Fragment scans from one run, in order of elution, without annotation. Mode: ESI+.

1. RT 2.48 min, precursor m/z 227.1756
79.0544 ... 2
96.0808 ... 20
97.0648 ... 1
113.1073 ... 4
114.0914 ... 14
115.0754 ... 1
209.1649 ... 23
227.1756 ... 100

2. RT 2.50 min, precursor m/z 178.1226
91.0543 ... 12
119.0493 ... 44
146.0599 ... 1
160.1118 ... 1
178.1227 ... 100

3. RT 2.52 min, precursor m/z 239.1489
89.0598 ... 100
133.0860 ... 42
151.0969 ... 3
177.1123 ... 5
195.1227 ... 2
221.1336 ... 3
239.1456 ... 12

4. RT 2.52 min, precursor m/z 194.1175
87.0443 ... 1
88.0475 ... 2
107.0492 ... 3
120.0805 ... 1
135.0441 ... 43
149.0598 ... 1
162.0918 ... 1
166.0865 ... 1
170.9734 ... 1
176.0709 ... 1
176.1072 ... 5
176.1435 ... 2
194.1177 ... 100

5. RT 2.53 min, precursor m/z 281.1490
105.0702 ... 1
124.0757 ... 2
133.0650 ... 1
136.0618 ... 2
147.0813 ... 1
147.0921 ... 3
162.0419 ... 1
165.1024 ... 1
176.1064 ... 1
196.1190 ... 1
217.1343 ... 1
219.1490 ... 2
221.1300 ... 1
235.1096 ... 1
235.1467 ... 1
245.1292 ... 19
249.1240 ... 1
263.1042 ... 3
263.1395 ... 20
264.0853 ... 1
264.1234 ... 4
281.1496 ... 100

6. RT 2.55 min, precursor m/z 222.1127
91.0543 ... 2
113.0603 ... 1
119.0493 ... 7
122.0964 ... 3
135.0441 ... 2
147.0677 ... 6
148.0763 ... 2
161.0833 ... 5
162.1284 ... 1
163.0393 ... 6
163.0757 ... 4
176.1071 ... 32
178.1229 ... 8
189.0794 ... 1
190.0503 ... 1
194.0810 ... 1
194.1178 ... 1
199.0486 ... 1
204.1022 ... 51
204.1392 ... 3
204.1748 ... 1
222.1129 ... 100

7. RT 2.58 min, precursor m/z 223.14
81.0700 ... 2
93.0698 ... 2
107.0857 ... 2
123.0805 ... 2
133.1008 ... 2
135.0806 ... 2
147.0913 ... 9
148.0999 ... 3
149.0236 ... 6
149.0964 ... 2
161.1076 ... 3
163.0756 ... 3
164.1076 ... 3
176.9805 ... 20
177.0549 ... 2
177.1109 ... 17
178.0854 ... 3
179.1179 ... 6
187.1235 ... 2
199.9965 ... 26
205.1062 ... 22
205.1338 ... 100

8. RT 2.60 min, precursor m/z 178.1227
88.0217 ... 1
91.0543 ... 12
119.0492 ... 39
137.0775 ... 1
150.0912 ... 1
160.1121 ... 1
178.1227 ... 100

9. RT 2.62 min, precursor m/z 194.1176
87.0443 ... 6
88.0475 ... 6
107.0492 ... 4
135.0441 ... 40
141.9705 ... 1
142.9780 ... 1
150.0912 ... 1
151.0754 ... 3
162.0912 ... 2
170.9735 ... 2
176.0700 ... 1
176.1074 ... 4
181.0613 ... 1
194.1176 ... 100

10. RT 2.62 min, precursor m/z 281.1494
93.0699 ... 1
123.0791 ... 3
124.0758 ... 4
133.1011 ... 1
147.0914 ... 2
149.0962 ... 2
165.0775 ... 1
165.0905 ... 1
168.1016 ... 4
176.1073 ... 2
193.0979 ... 2
201.1382 ... 3
219.1496 ... 3
227.1183 ... 1
230.1042 ... 1
235.1448 ... 4
237.1243 ... 1
245.1293 ... 12
263.1055 ... 2
263.1393 ... 24
264.1232 ... 2
281.1497 ... 100

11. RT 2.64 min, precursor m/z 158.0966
78.9972 ... 3
97.0077 ... 8
106.0414 ... 3
106.9920 ... 12
112.0756 ... 1
115.0467 ... 17
124.0520 ... 5
125.0026 ... 21
140.1069 ... 2
143.0730 ... 1
158.0966 ... 100

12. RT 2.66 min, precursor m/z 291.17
105.0699 ... 2
109.0650 ... 2
135.0811 ... 2
136.0758 ... 2
139.0586 ... 2
187.0874 ... 5
225.1032 ... 2
226.1103 ... 38
227.1192 ... 6
228.1023 ... 2
231.1134 ... 1
240.1259 ... 36
246.1134 ... 2
247.0896 ... 3
247.1446 ... 3
255.1491 ... 88
259.1144 ... 7
273.0872 ... 4
273.1257 ... 10
273.1594 ... 100
274.1442 ... 2
291.1732 ... 76

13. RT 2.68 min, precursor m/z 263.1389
81.0703 ... 1
87.0441 ... 2
93.0699 ... 1
96.0807 ... 1
98.0601 ... 1
100.0181 ... 1
116.0703 ... 1
119.0855 ... 1
120.0805 ... 1
121.1015 ... 1
147.0807 ... 1
162.0907 ... 2
176.1068 ... 4
189.1279 ... 1
201.1384 ... 2
221.1298 ... 1
240.0343 ... 2
245.0922 ... 4
245.1290 ... 19
245.1648 ... 2
246.1118 ... 3
263.1398 ... 100

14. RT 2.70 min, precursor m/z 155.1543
79.0546 ... 1
81.0701 ... 1
83.0857 ... 2
90.9479 ... 3
95.0492 ... 1
95.0857 ... 1
96.0809 ... 1
97.0650 ... 1
109.0649 ... 1
109.1012 ... 1
113.9638 ... 13
114.0914 ... 56
123.0076 ... 1
131.9743 ... 5
155.1544 ... 100

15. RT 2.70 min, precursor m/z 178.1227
88.0218 ... 1
91.0543 ... 11
119.0492 ... 43
137.0765 ... 1
160.1124 ... 1
178.1227 ... 100

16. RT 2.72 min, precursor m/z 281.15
88.0393 ... 4
109.0648 ... 1
120.0807 ... 2
124.0757 ... 6
147.0809 ... 2
147.0917 ... 8
161.0961 ... 1
165.1025 ... 1
173.0961 ... 1
176.1072 ... 3
189.0907 ... 1
218.1178 ... 3
231.1139 ... 1
235.1092 ... 1
235.1463 ... 1
236.1277 ... 1
245.1292 ... 7
246.1120 ... 2
263.1056 ... 3
263.1391 ... 18
264.1230 ... 6
281.1496 ... 100

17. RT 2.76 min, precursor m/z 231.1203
83.0493 ... 1
86.0963 ... 1
93.0701 ... 1
97.0648 ... 1
105.0702 ... 1
121.0650 ... 1
143.0860 ... 1
173.0962 ... 1
174.1281 ... 2
187.1234 ... 1
188.1075 ... 1
202.1227 ... 28
213.1037 ... 1
213.1269 ... 1
214.1228 ... 1
231.1203 ... 100

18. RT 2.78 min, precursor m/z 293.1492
107.0855 ... 1
112.0757 ... 1
122.0601 ... 2
122.0706 ... 1
123.0799 ... 3
131.0861 ... 1
136.0751 ... 1
161.0963 ... 1
173.0951 ... 1
202.1229 ... 1
231.1493 ... 3
243.1140 ... 1
247.1059 ... 3
247.1476 ... 4
248.0921 ... 1
249.1589 ... 1
257.1267 ... 3
258.1123 ... 1
275.1018 ... 5
275.1394 ... 18
276.1240 ... 1
293.1501 ... 100

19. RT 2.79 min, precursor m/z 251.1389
93.0696 ... 1
98.0604 ... 1
109.0648 ... 1
122.0600 ... 6
136.0753 ... 1
139.0865 ... 2
140.0706 ... 23
161.0962 ... 1
165.0660 ... 1
173.0966 ... 2
176.1072 ... 9
177.0535 ... 1
188.1072 ... 2
192.1010 ... 1
205.1353 ... 1
206.1175 ... 2
215.0822 ... 2
215.1189 ... 13
233.0942 ... 9
233.1291 ... 26
234.1126 ... 9
251.1392 ... 100

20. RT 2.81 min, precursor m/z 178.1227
88.0218 ... 1
91.0543 ... 11
116.0712 ... 1
119.0493 ... 41
160.0756 ... 1
160.1116 ... 1
178.1226 ... 100

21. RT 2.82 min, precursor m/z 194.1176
107.0492 ... 4
135.0441 ... 38
148.0759 ... 1
148.1115 ... 1
150.0922 ... 2
152.0708 ... 1
161.0833 ... 1
162.0552 ... 1
166.0861 ... 1
170.9724 ... 1
176.0707 ... 1
176.1070 ... 11
194.1178 ... 100

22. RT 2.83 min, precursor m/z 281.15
109.0650 ... 1
120.0809 ... 1
124.0761 ... 1
147.0917 ... 23
159.0803 ... 1
165.1022 ... 8
175.0752 ... 1
175.1117 ... 1
189.0908 ... 1
190.1239 ... 1
204.1006 ... 1
217.0861 ... 1
218.1186 ... 1
231.1134 ... 1
235.1109 ... 1
235.1445 ... 3
245.1281 ... 3
263.1030 ... 4
263.1387 ... 20
263.1795 ... 1
264.1226 ... 3
281.1502 ... 100

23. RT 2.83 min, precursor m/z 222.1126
91.0543 ... 5
119.0493 ... 10
122.0967 ... 1
135.0438 ... 3
147.0680 ... 1
150.0916 ... 1
160.0755 ... 1
161.0835 ... 5
162.0919 ... 1
162.1278 ... 1
163.0391 ... 10
163.0752 ... 6
172.1123 ... 3
176.0713 ... 1
176.1071 ... 15
178.1223 ... 9
190.0860 ... 6
194.1181 ... 1
204.1021 ... 40
204.1381 ... 10
204.1748 ... 1
222.1127 ... 100

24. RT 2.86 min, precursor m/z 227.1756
83.0857 ... 4
100.1121 ... 100
114.0912 ... 1
117.1386 ... 1
139.0865 ... 1
209.1650 ... 31
227.1756 ... 50

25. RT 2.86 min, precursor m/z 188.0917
82.0290 ... 4
86.0602 ... 18
96.0444 ... 18
98.0601 ... 1
100.0394 ... 2
100.0758 ... 1
102.0914 ... 2
111.0444 ... 2
114.0551 ... 39
124.0396 ... 1
128.0707 ... 100
129.0545 ... 4
142.0500 ... 7
142.0864 ... 17
146.0813 ... 91
156.0656 ... 45
160.0761 ... 4
170.0811 ... 5
188.0916 ... 13

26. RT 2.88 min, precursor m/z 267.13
79.0545 ... 2
81.0705 ... 2
119.0856 ... 2
121.0638 ... 2
121.1010 ... 2
124.0761 ... 2
161.0965 ... 2
162.0931 ... 2
175.0750 ... 2
189.0903 ... 4
203.1187 ... 12
204.1026 ... 3
208.0963 ... 2
221.0809 ... 3
221.1301 ... 13
222.1120 ... 5
231.1137 ... 45
231.1494 ... 6
235.1448 ... 5
249.1236 ... 100
249.1591 ... 11
250.1079 ... 7

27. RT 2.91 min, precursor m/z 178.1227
88.0217 ... 1
91.0543 ... 11
119.0492 ... 40
160.0758 ... 3
178.1227 ... 100

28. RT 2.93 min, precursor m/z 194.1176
91.0544 ... 1
107.0491 ... 2
135.0441 ... 39
141.9707 ... 1
148.0758 ... 1
148.1119 ... 1
150.0916 ... 4
166.1224 ... 1
170.9734 ... 1
176.0706 ... 2
176.1072 ... 9
176.1423 ... 1
194.1177 ... 100

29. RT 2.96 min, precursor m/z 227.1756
83.0857 ... 4
100.1121 ... 100
117.1387 ... 2
139.0866 ... 2
209.1649 ... 32
227.1756 ... 47

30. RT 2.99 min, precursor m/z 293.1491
81.0700 ... 2
122.0602 ... 3
124.0755 ... 2
137.0598 ... 2
139.0864 ... 2
187.1110 ... 2
202.1229 ... 2
218.1176 ... 2
220.1339 ... 2
230.1183 ... 2
231.1495 ... 2
240.0656 ... 1
247.1462 ... 4
248.1284 ... 2
249.1602 ... 2
258.1120 ... 2
261.1247 ... 3
275.1026 ... 5
275.1388 ... 18
275.1755 ... 3
276.1230 ... 2
293.1501 ... 100

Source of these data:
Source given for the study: environmental samples
Instrument: Q Exactive
Study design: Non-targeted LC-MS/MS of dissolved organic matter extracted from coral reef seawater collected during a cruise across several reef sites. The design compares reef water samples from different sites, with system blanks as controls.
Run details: material: coral reef seawater dissolved organic matter; setting: coral reef; extract: PPL solid phase extraction
Dataset: Coral Reef DOM - HRAMP
Keywords: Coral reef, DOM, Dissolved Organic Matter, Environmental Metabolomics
